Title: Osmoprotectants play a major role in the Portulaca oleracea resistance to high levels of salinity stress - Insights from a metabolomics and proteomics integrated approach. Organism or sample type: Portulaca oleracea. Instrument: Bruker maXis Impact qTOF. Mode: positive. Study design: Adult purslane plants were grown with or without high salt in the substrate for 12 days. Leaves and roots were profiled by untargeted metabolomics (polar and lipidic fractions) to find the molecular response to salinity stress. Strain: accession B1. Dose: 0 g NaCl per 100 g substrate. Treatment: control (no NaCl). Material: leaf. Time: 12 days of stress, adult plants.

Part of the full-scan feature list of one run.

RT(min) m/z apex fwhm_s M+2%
14.72 149.0 4.0e3 7 -
14.73 118.1 9.1e3 13 -
14.76 243.9 5.5e3 43 -
14.81 261.9 6.7e3 47 -
14.89 118.1 9.5e3 4 -
14.92 118.1 7.6e3 2 -
14.93 149.0 7.6e3 3 -
14.98 167.0 4.1e3 12 -
14.99 118.1 9.4e3 13 -
15.00 329.2 4.9e3 7 -
15.00 307.2 3.8e3 7 -
15.02 124.1 3.8e3 6 -
15.07 124.1 4.0e3 4 -
15.08 149.0 9.8e4 4 -
15.08 205.1 3.2e4 4 -
15.08 279.2 9.4e3 3 -
15.09 301.1 8.1e4 4 2
15.09 579.3 6.2e3 3 -
15.09 317.1 8.0e3 4 -
15.10 206.1 5.4e3 4 -
15.16 124.1 4.5e3 5 -
15.18 118.1 7.6e3 47 -
15.28 228.2 7.9e3 4 -
15.30 722.5 5.5e3 5 -
15.30 679.5 3.8e3 5 -
15.32 683.4 4.2e3 4 -
15.32 678.5 7.3e3 5 -
15.32 282.3 3.9e3 23 -
15.33 327.2 3.2e3 3 -
15.33 634.5 1.1e4 5 -
15.34 295.2 7.2e3 4 -
15.34 639.4 5.1e3 5 -
15.35 590.4 1.2e4 5 -
15.35 262.2 5.6e3 4 -
15.35 371.3 4.4e3 3 -
15.36 315.2 1.4e4 4 14
15.36 595.4 5.6e3 5 -
15.36 327.3 4.8e3 3 -
15.37 371.3 3.7e3 2 -
15.38 546.4 1.3e4 5 -
